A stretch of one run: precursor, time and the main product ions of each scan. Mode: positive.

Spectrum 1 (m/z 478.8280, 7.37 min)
81.069  6% / 89.061  14% / 109.098  7% / 133.084  33% / 199.099  6% / 208.005  8% / 221.144  6% / 265.162  7% / 283.262  100% / 284.264  25% / 381.209  9% / 458.262  6% / 464.664  8% / 470.313  9%

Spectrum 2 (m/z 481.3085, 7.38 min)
81.068  3% / 89.054  7% / 133.083  16% / 148.099  3% / 175.094  3% / 239.239  3% / 283.263  39% / 284.264  12% / 367.167  3% / 415.343  4% / 463.095  3% / 476.366  3% / 479.324  10% / 481.304  100%

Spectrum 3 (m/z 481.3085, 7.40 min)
81.068  14% / 97.059  6% / 171.131  9% / 177.112  11% / 203.178  6% / 227.127  6% / 283.227  14% / 283.263  46% / 284.258  11% / 331.231  7% / 377.214  7% / 474.265  6% / 479.550  8% / 481.309  100%

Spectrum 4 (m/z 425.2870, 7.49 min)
99.112  3% / 138.065  4% / 141.090  4% / 147.114  6% / 149.089  5% / 152.029  4% / 165.089  22% / 167.140  3% / 199.160  4% / 203.106  4% / 205.123  5% / 293.220  5% / 363.290  4% / 425.287  100%

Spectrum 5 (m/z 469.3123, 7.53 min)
84.078  3% / 93.053  2% / 137.095  2% / 146.061  2% / 149.130  2% / 187.063  2% / 188.062  3% / 211.099  2% / 268.797  2% / 307.307  2% / 333.172  2% / 352.221  2% / 438.818  2% / 469.316  100%

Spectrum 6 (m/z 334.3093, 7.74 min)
79.053  4% / 95.084  6% / 111.087  4% / 133.080  5% / 139.069  5% / 167.130  5% / 173.129  5% / 259.062  5% / 261.217  4% / 266.246  5% / 306.327  4% / 332.291  9% / 332.336  6% / 334.312  100%

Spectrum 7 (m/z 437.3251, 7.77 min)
98.982  33% / 116.992  6% / 164.069  2% / 177.108  2% / 199.166  2% / 255.171  2% / 261.256  3% / 265.163  2% / 273.116  2% / 378.198  2% / 378.275  2% / 435.309  2% / 435.400  2% / 437.325  100%

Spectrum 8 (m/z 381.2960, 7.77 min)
97.100  11% / 123.111  10% / 177.108  11% / 213.041  8% / 266.282  7% / 321.310  10% / 336.284  11% / 338.337  19% / 347.159  11% / 362.307  8% / 365.317  11% / 379.172  8% / 379.323  10% / 381.299  100%

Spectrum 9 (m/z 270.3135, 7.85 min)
97.063  8% / 97.099  8% / 117.089  5% / 197.141  9% / 211.170  7% / 219.880  5% / 270.316  100%

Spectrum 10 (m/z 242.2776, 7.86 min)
85.100  100% / 141.162  44%

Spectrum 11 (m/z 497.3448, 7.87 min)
89.059  8% / 133.087  9% / 171.140  7% / 177.112  8% / 205.098  3% / 311.295  39% / 312.311  6% / 362.212  3% / 457.345  4% / 494.318  6% / 494.575  4% / 495.290  4% / 495.844  6% / 497.348  100%

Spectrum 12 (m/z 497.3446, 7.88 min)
87.042  6% / 89.059  14% / 133.084  15% / 155.095  3% / 165.165  3% / 173.015  3% / 177.110  6% / 311.293  60% / 312.297  11% / 327.197  3% / 494.345  4% / 495.324  19% / 495.823  7% / 497.347  100%

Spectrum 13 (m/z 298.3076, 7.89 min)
256.264  100% / 257.263  12% / 298.311  77%

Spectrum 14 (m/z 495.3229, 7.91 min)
87.042  4% / 89.059  17% / 98.982  5% / 133.083  18% / 171.142  6% / 177.110  18% / 219.121  4% / 221.134  5% / 239.148  4% / 311.294  76% / 312.295  23% / 449.365  4% / 493.348  5% / 495.322  100%

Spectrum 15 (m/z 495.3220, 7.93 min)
89.057  14% / 95.084  4% / 98.985  3% / 109.100  4% / 131.067  3% / 133.084  9% / 177.108  4% / 199.127  4% / 205.091  4% / 311.292  69% / 312.298  14% / 313.295  4% / 357.255  4% / 495.323  100%

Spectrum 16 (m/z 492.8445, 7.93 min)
89.058  17% / 97.097  9% / 98.982  19% / 133.084  12% / 134.087  12% / 155.094  11% / 177.126  11% / 181.024  11% / 199.166  13% / 297.183  9% / 311.241  12% / 311.293  100% / 312.299  34% / 373.295  9%

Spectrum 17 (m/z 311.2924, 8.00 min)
84.080  4% / 88.075  4% / 95.086  5% / 99.080  3% / 170.196  4% / 256.160  2% / 271.286  3% / 274.099  3% / 302.247  3% / 308.664  3% / 309.129  3% / 311.293  100%

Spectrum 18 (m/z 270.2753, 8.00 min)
189.123  5% / 197.222  5% / 198.187  3% / 270.279  100%

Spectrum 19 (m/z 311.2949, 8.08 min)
81.069  3% / 88.073  3% / 118.055  4% / 124.114  3% / 233.120  2% / 251.186  3% / 271.286  5% / 275.258  3% / 293.205  2% / 293.281  4% / 308.894  3% / 309.256  2% / 309.317  15% / 311.295  100%

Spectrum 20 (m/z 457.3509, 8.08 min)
103.037  9% / 120.073  10% / 166.077  8% / 171.010  9% / 240.267  11% / 252.273  9% / 281.199  9% / 286.816  8% / 298.258  33% / 311.299  68% / 312.296  17% / 455.339  9% / 455.373  16% / 457.344  100%

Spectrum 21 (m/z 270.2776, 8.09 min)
85.097  5% / 86.102  4% / 95.083  4% / 99.099  5% / 109.097  6% / 111.121  6% / 270.280  100%

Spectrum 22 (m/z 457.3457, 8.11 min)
120.076  8% / 166.087  8% / 172.084  10% / 177.109  9% / 186.110  10% / 240.265  16% / 297.232  8% / 298.254  35% / 299.259  13% / 308.333  9% / 395.318  9% / 411.285  11% / 455.325  15% / 457.345  100%

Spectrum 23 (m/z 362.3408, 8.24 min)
95.085  6% / 123.113  4% / 136.083  4% / 139.073  13% / 166.122  7% / 189.119  5% / 221.207  5% / 256.862  6% / 292.271  4% / 294.311  9% / 360.154  3% / 360.363  5% / 362.342  100%

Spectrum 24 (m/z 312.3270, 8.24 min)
81.071  4% / 91.879  3% / 95.083  5% / 97.067  3% / 109.102  4% / 129.086  4% / 135.115  7% / 222.125  4% / 242.255  4% / 270.276  7% / 270.322  3% / 275.271  3% / 310.136  3% / 312.326  100%

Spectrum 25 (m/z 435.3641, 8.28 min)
98.983  100% / 116.993  15% / 170.203  6% / 180.085  4% / 213.009  6% / 264.263  8% / 267.172  10% / 433.289  12% / 433.322  4%

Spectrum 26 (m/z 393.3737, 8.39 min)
109.100  100% / 131.083  30% / 149.024  78% / 167.035  47% / 175.132  23% / 184.071  31% / 195.117  27% / 224.152  28% / 229.139  23% / 283.790  28% / 285.255  24% / 335.187  30% / 377.181  35% / 391.300  39%

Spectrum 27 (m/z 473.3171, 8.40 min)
173.032  7% / 249.068  51% / 250.073  6% / 268.299  6% / 305.127  73% / 306.131  26% / 361.193  97% / 362.198  14% / 411.348  7% / 417.253  76% / 418.253  12% / 471.323  14% / 471.359  9% / 473.319  100%

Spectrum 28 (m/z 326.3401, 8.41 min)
75.064  3% / 111.122  5% / 173.139  4% / 186.222  8% / 226.222  3% / 282.313  4% / 284.211  3% / 284.293  63% / 285.297  27% / 289.181  3% / 305.834  3% / 324.237  3% / 324.328  10% / 326.342  100%

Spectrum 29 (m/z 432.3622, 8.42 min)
98.982  100% / 109.099  34% / 110.104  18% / 116.992  10% / 127.111  14% / 150.065  8% / 164.083  10% / 173.094  9% / 178.987  8% / 189.084  11% / 191.106  67% / 267.263  11% / 324.224  10% / 415.321  9%

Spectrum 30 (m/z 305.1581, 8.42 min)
148.950  87% / 248.131  70% / 261.132  100% / 273.954  93% / 285.289  93% / 303.143  83% / 303.238  57%

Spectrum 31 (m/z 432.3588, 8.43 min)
98.983  100% / 109.098  19% / 116.993  11% / 167.073  14% / 180.978  16% / 190.103  9% / 191.104  15% / 192.112  12% / 228.998  12% / 263.173  15% / 267.177  9% / 292.197  14% / 325.320  14% / 430.280  10%

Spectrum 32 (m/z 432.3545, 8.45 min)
98.983  100% / 116.995  22% / 151.076  39% / 161.096  11% / 166.093  15% / 174.099  12% / 187.154  11% / 191.105  20% / 197.031  10% / 325.315  12% / 429.280  11% / 430.347  14% / 430.390  12% / 432.354  31%

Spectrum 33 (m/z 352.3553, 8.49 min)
91.058  4% / 113.057  5% / 121.024  6% / 139.146  14% / 184.071  6% / 195.113  4% / 214.078  6% / 219.057  6% / 268.286  5% / 310.347  8% / 333.181  4% / 335.273  5% / 350.340  12% / 352.357  100%

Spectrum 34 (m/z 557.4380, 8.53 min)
117.089  15% / 175.131  8% / 555.390  100% / 557.440  86%

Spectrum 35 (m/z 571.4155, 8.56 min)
81.030  17% / 115.113  23% / 145.102  14% / 157.124  17% / 173.152  41% / 175.132  13% / 185.132  21% / 214.155  36% / 231.201  15% / 272.195  15% / 376.229  11% / 390.345  15% / 568.428  34% / 569.403  100%

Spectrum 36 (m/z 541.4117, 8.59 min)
87.042  8% / 121.097  4% / 159.123  6% / 175.135  9% / 281.295  4% / 283.279  10% / 368.232  5% / 538.341  4% / 538.443  9% / 538.526  5% / 538.881  4% / 539.387  8% / 539.429  8% / 541.411  100%

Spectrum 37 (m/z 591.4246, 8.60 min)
117.089  20% / 127.145  9% / 171.135  21% / 227.198  38% / 310.738  9% / 311.293  70% / 312.299  10% / 483.362  10% / 534.426  12% / 588.390  28% / 588.899  26% / 589.356  10% / 589.451  13% / 591.424  100%

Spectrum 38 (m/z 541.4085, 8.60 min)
88.045  8% / 175.124  6% / 239.233  7% / 242.284  8% / 256.269  11% / 282.282  19% / 283.263  14% / 300.279  6% / 379.328  5% / 498.295  7% / 538.530  6% / 539.346  8% / 539.401  13% / 541.409  100%

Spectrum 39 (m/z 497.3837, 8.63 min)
87.041  16% / 98.983  45% / 157.120  8% / 299.235  18% / 349.308  9% / 357.096  9% / 435.260  9% / 456.257  12% / 459.342  9% / 494.562  20% / 495.221  10% / 495.334  14% / 495.561  21% / 497.383  100%

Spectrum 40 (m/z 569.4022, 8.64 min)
133.102  2% / 145.994  2% / 157.119  2% / 199.127  2% / 227.199  8% / 282.282  2% / 310.315  2% / 311.290  2% / 541.378  2% / 552.491  2% / 566.372  8% / 566.872  5% / 567.385  8% / 569.405  100%

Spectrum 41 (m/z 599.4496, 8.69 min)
115.112  6% / 597.433  100% / 599.450  72%

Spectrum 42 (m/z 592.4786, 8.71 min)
115.111  9% / 117.089  19% / 171.138  9% / 173.154  8% / 174.144  10% / 175.132  19% / 199.168  100% / 200.174  26% / 227.199  89% / 228.201  27% / 310.314  11% / 311.312  12% / 339.324  13% / 592.481  68%

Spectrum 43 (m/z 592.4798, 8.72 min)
115.109  13% / 117.089  12% / 171.134  8% / 173.153  8% / 175.130  8% / 199.168  90% / 200.171  12% / 227.199  100% / 228.203  14% / 255.231  9% / 256.233  7% / 310.314  5% / 575.462  6% / 592.483  55%

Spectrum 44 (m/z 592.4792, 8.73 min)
115.110  15% / 117.089  27% / 171.137  44% / 172.138  5% / 173.151  10% / 175.134  14% / 199.168  91% / 200.172  12% / 227.199  100% / 228.201  10% / 255.232  55% / 311.297  5% / 575.448  7% / 592.479  64%

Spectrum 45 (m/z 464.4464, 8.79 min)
98.983  4% / 133.102  6% / 171.140  4% / 177.088  6% / 252.264  7% / 264.269  100% / 265.271  26% / 266.274  5% / 282.242  6% / 282.280  12% / 434.439  7% / 446.442  11% / 447.435  4% / 464.451  59%

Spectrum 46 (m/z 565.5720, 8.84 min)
132.104  18% / 264.270  19% / 265.274  12% / 281.294  26% / 282.280  81% / 283.280  50% / 284.288  13% / 299.299  33% / 300.318  15% / 309.327  23% / 310.309  100% / 311.313  40% / 327.332  19% / 342.302  13%

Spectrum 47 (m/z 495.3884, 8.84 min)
98.983  100% / 100.987  6% / 116.992  8% / 157.121  6% / 267.168  17% / 275.130  7% / 283.177  6% / 435.365  17% / 436.334  11% / 457.357  18% / 477.401  7% / 493.215  11% / 493.352  6% / 493.545  10%

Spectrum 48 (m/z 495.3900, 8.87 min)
85.098  5% / 98.982  100% / 116.992  8% / 267.166  17% / 274.190  4% / 435.353  13% / 436.360  4% / 457.338  9%

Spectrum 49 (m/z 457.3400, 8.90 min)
107.083  6% / 121.061  6% / 123.115  8% / 171.089  9% / 184.133  7% / 213.089  6% / 219.146  6% / 315.267  7% / 318.240  5% / 397.372  6% / 425.275  6% / 454.440  7% / 455.417  8% / 457.344  100%

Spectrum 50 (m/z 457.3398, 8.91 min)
85.028  8% / 109.101  7% / 149.062  7% / 162.905  4% / 171.132  6% / 179.144  5% / 207.087  10% / 207.131  6% / 289.158  7% / 347.178  4% / 413.346  6% / 432.741  6% / 454.376  5% / 457.345  100%

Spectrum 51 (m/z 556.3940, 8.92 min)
87.041  20% / 117.089  100% / 124.083  34% / 175.131  34% / 186.125  22% / 215.141  25% / 227.199  21% / 233.174  51% / 282.276  22% / 291.208  18% / 302.209  25% / 372.241  19% / 536.503  51% / 554.445  25%

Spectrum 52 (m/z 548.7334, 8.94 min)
87.042  14% / 99.083  15% / 107.086  9% / 108.083  14% / 115.067  16% / 117.089  75% / 118.090  10% / 146.113  11% / 175.130  100% / 176.133  19% / 233.175  63% / 264.182  10% / 407.293  12% / 416.380  9%

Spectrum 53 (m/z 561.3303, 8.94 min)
117.090  10% / 124.086  6% / 281.296  19% / 282.278  88% / 299.303  13% / 309.327  14% / 310.309  100% / 327.350  12% / 501.311  5% / 515.322  6% / 553.876  5% / 559.290  5% / 559.377  16% / 561.327  35%

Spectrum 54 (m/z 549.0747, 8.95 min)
88.043  11% / 98.984  12% / 99.086  13% / 102.099  19% / 115.079  12% / 117.090  100% / 124.045  15% / 146.111  18% / 175.127  30% / 233.177  24% / 234.172  15% / 291.215  14% / 306.218  11% / 419.389  12%

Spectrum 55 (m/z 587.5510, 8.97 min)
98.065  8% / 115.110  9% / 117.090  13% / 125.133  12% / 175.134  18% / 214.154  7% / 219.208  8% / 227.202  9% / 309.244  8% / 317.162  9% / 482.048  8% / 531.248  7% / 585.420  10% / 587.551  100%

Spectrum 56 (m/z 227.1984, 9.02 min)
83.085  4% / 184.168  6% / 184.957  6% / 193.048  4% / 202.968  5% / 204.973  5% / 227.201  100%

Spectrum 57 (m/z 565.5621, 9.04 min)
117.089  5% / 281.293  10% / 282.279  61% / 283.281  12% / 284.280  2% / 299.304  14% / 300.307  3% / 309.326  12% / 310.310  56% / 311.315  18% / 327.336  14% / 328.334  3% / 565.567  100%

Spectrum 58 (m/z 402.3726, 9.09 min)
132.077  6% / 150.086  22% / 152.141  6% / 163.070  12% / 199.153  9% / 279.171  6% / 315.260  7% / 318.070  5% / 328.086  6% / 334.153  5% / 355.236  6% / 400.148  8% / 400.307  5% / 402.374  100%

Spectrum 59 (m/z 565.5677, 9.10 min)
117.090  8% / 281.296  12% / 282.279  67% / 283.283  16% / 299.304  18% / 300.305  4% / 309.326  15% / 310.310  74% / 311.313  13% / 327.339  12% / 328.342  4% / 565.567  100%

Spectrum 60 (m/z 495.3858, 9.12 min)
98.982  100% / 99.992  5% / 116.993  8% / 140.008  5% / 169.199  8% / 250.256  4% / 267.169  23% / 268.173  9% / 311.187  4% / 311.280  4% / 435.362  26% / 436.361  4% / 457.338  7%

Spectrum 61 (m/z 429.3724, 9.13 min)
109.103  6% / 135.081  6% / 149.094  5% / 163.111  5% / 165.089  36% / 166.093  12% / 167.069  8% / 177.088  9% / 191.102  6% / 205.120  11% / 219.137  8% / 427.303  25% / 427.386  5% / 429.374  100%

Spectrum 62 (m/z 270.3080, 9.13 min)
85.100  59% / 99.118  40% / 113.132  100% / 195.095  38% / 231.121  53%

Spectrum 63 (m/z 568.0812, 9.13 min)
117.091  15% / 146.109  7% / 175.131  6% / 281.294  17% / 282.278  100% / 283.283  23% / 299.303  23% / 309.324  13% / 310.310  100% / 311.314  25% / 327.337  25% / 328.338  7% / 565.566  99% / 566.570  50%

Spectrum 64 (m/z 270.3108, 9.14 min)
169.102  2% / 175.133  1% / 195.177  2% / 199.095  2% / 209.160  2% / 242.139  1% / 270.314  100%

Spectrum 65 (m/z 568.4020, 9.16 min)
117.091  8% / 175.129  5% / 233.172  6% / 281.297  10% / 282.278  86% / 283.283  15% / 299.303  24% / 309.329  9% / 310.310  94% / 311.315  15% / 312.323  4% / 327.335  18% / 565.567  100% / 566.566  44%

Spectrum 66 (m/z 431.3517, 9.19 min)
98.982  100% / 116.994  11% / 151.071  18% / 163.074  5% / 165.091  14% / 167.068  38% / 189.088  5% / 207.098  6% / 217.127  5% / 413.339  6% / 429.284  19% / 429.368  6% / 431.353  66%

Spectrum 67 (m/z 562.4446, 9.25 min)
171.131  6% / 227.198  100% / 228.201  23% / 229.206  7% / 281.298  7% / 282.279  77% / 283.265  12% / 299.306  14% / 309.328  9% / 310.309  63% / 327.338  15% / 559.375  25% / 560.391  8% / 562.448  55%

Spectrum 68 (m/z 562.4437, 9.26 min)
171.134  12% / 227.201  54% / 228.204  17% / 281.297  16% / 282.278  77% / 283.274  16% / 299.302  14% / 310.310  82% / 311.323  13% / 327.335  11% / 542.493  10% / 559.383  24% / 560.389  16% / 562.447  100%

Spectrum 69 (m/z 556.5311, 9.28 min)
109.099  4% / 124.085  9% / 227.197  8% / 252.266  14% / 253.268  4% / 264.270  4% / 270.276  21% / 271.279  6% / 520.513  5% / 521.515  4% / 538.520  43% / 539.520  19% / 554.420  9% / 556.532  100%

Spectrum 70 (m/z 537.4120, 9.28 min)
76.042  7% / 81.071  9% / 87.036  6% / 98.985  7% / 110.101  5% / 135.101  4% / 198.905  5% / 281.296  7% / 282.278  48% / 283.280  5% / 298.236  28% / 299.306  8% / 316.251  17% / 537.413  100%

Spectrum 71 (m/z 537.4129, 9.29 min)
198.906  10% / 223.204  9% / 254.248  8% / 282.278  46% / 283.258  6% / 283.283  13% / 285.028  5% / 298.241  22% / 299.303  5% / 316.245  7% / 489.813  5% / 516.481  7% / 534.320  7% / 537.418  100%

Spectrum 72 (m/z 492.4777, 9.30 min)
98.982  100% / 123.116  11% / 187.033  14% / 236.238  89% / 254.242  13% / 264.267  99% / 265.275  16% / 267.169  13% / 271.260  10% / 283.280  17% / 435.356  22% / 473.323  13% / 474.473  17% / 492.481  65%

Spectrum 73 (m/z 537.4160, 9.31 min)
76.035  15% / 99.079  6% / 107.082  7% / 111.093  6% / 115.074  6% / 198.908  7% / 223.209  8% / 281.292  10% / 282.277  38% / 298.237  28% / 302.061  6% / 316.244  12% / 517.329  6% / 537.415  100%

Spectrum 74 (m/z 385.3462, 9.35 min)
97.062  5% / 98.065  3% / 109.062  14% / 176.995  3% / 204.190  3% / 241.197  6% / 285.251  3% / 338.342  4% / 341.208  4% / 367.335  4% / 383.272  3% / 383.344  3% / 383.443  3% / 385.348  100%

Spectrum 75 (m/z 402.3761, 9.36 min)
95.083  11% / 96.081  8% / 97.101  7% / 123.115  7% / 133.076  6% / 161.128  14% / 163.062  10% / 165.157  6% / 177.080  6% / 201.159  7% / 311.295  6% / 369.355  11% / 400.244  5% / 402.373  100%

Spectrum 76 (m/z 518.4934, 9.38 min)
252.271  9% / 262.250  55% / 264.266  87% / 265.287  15% / 280.268  10% / 282.276  24% / 435.362  9% / 469.286  9% / 479.233  10% / 479.307  14% / 490.502  11% / 500.490  14% / 515.359  100% / 516.352  44%

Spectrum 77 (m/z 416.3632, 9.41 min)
122.070  11% / 135.075  8% / 145.101  8% / 150.069  20% / 151.075  76% / 152.058  9% / 163.140  7% / 191.103  11% / 205.122  15% / 206.132  7% / 373.160  7% / 408.028  10% / 414.436  10% / 416.366  100%

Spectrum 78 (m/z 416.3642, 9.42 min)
90.977  3% / 123.078  4% / 138.065  6% / 151.074  41% / 152.078  7% / 152.155  4% / 177.089  5% / 191.104  17% / 205.121  6% / 270.261  4% / 317.258  4% / 388.333  4% / 414.426  8% / 416.362  100%

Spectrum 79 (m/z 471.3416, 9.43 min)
85.029  29% / 104.991  100% / 170.053  39% / 199.117  48% / 275.047  27% / 293.229  49% / 411.300  45% / 411.331  30% / 411.369  51% / 419.232  39% / 423.385  36% / 468.414  51% / 469.382  48% / 469.532  31%

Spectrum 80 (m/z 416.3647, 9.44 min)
119.088  12% / 145.104  4% / 150.064  13% / 151.073  62% / 152.080  6% / 177.087  17% / 191.105  10% / 192.113  4% / 205.102  5% / 414.257  5% / 414.344  7% / 414.378  5% / 414.426  9% / 416.364  100%

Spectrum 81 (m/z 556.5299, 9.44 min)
124.088  16% / 264.265  9% / 266.283  28% / 268.261  13% / 284.292  33% / 285.300  11% / 520.510  34% / 538.519  66% / 539.531  16% / 553.462  10% / 553.857  11% / 554.432  32% / 554.514  16% / 556.531  100%

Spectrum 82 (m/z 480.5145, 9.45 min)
87.041  7% / 95.084  3% / 98.982  12% / 100.988  5% / 117.086  4% / 128.103  3% / 175.144  3% / 225.191  3% / 256.268  5% / 313.697  3% / 465.365  4% / 473.182  3% / 477.256  4% / 480.516  100%

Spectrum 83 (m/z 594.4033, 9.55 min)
87.042  18% / 89.056  12% / 115.073  11% / 255.233  13% / 283.270  14% / 310.310  35% / 327.344  13% / 339.285  12% / 339.689  12% / 590.328  11% / 591.918  11% / 592.380  11% / 592.541  18% / 594.402  100%

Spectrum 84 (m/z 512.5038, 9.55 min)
117.090  11% / 228.231  17% / 256.263  27% / 266.278  18% / 284.299  37% / 311.163  22% / 378.826  11% / 477.483  11% / 494.494  100% / 495.494  15% / 495.540  20% / 496.500  11% / 510.380  12% / 512.506  92%

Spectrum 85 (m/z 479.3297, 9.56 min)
80.972  7% / 98.982  100% / 116.993  13% / 124.935  14% / 154.997  8% / 192.082  10% / 203.126  7% / 209.188  14% / 218.164  7% / 229.232  7% / 267.170  17% / 435.357  17% / 436.358  9% / 437.968  7%

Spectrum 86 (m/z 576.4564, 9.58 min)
111.113  8% / 123.112  10% / 206.137  11% / 237.236  10% / 327.086  12% / 334.244  9% / 469.303  10% / 517.423  11% / 573.289  12% / 573.364  27% / 573.438  9% / 573.890  9% / 574.368  19% / 576.462  100%

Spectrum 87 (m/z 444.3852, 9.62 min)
131.086  15% / 135.118  11% / 165.051  13% / 191.107  13% / 199.169  16% / 230.188  15% / 289.266  14% / 307.295  12% / 359.030  15% / 399.250  17% / 400.227  13% / 426.352  13% / 429.384  17% / 444.388  100%

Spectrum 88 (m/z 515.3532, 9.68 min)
177.958  9% / 203.123  6% / 256.262  23% / 264.263  12% / 265.020  8% / 284.170  7% / 441.281  7% / 443.402  6% / 469.305  6% / 473.286  7% / 512.500  25% / 513.386  7% / 513.514  6% / 515.355  100%

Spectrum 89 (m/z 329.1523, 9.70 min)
90.975  87% / 95.086  100% / 97.098  58% / 230.239  61% / 250.181  84% / 310.313  77% / 327.184  84% / 327.372  65%

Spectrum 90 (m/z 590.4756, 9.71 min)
134.072  4% / 160.108  6% / 210.215  5% / 227.194  6% / 228.205  7% / 255.226  7% / 262.139  4% / 271.169  4% / 285.133  4% / 310.315  4% / 311.298  4% / 348.250  7% / 587.550  13% / 590.477  100%

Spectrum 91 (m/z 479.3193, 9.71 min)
98.982  100% / 267.166  5% / 268.174  6% / 325.107  4% / 370.853  4% / 435.299  7% / 435.366  16% / 437.353  7% / 458.917  4% / 459.252  5%

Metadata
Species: Homo sapiens
Acquired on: maXis impact HD
Material: stool (fecal swab)
Extract: 90% ethanol-water
Method: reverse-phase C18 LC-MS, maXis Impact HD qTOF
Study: American Gut Phase 1 - Metabolomics
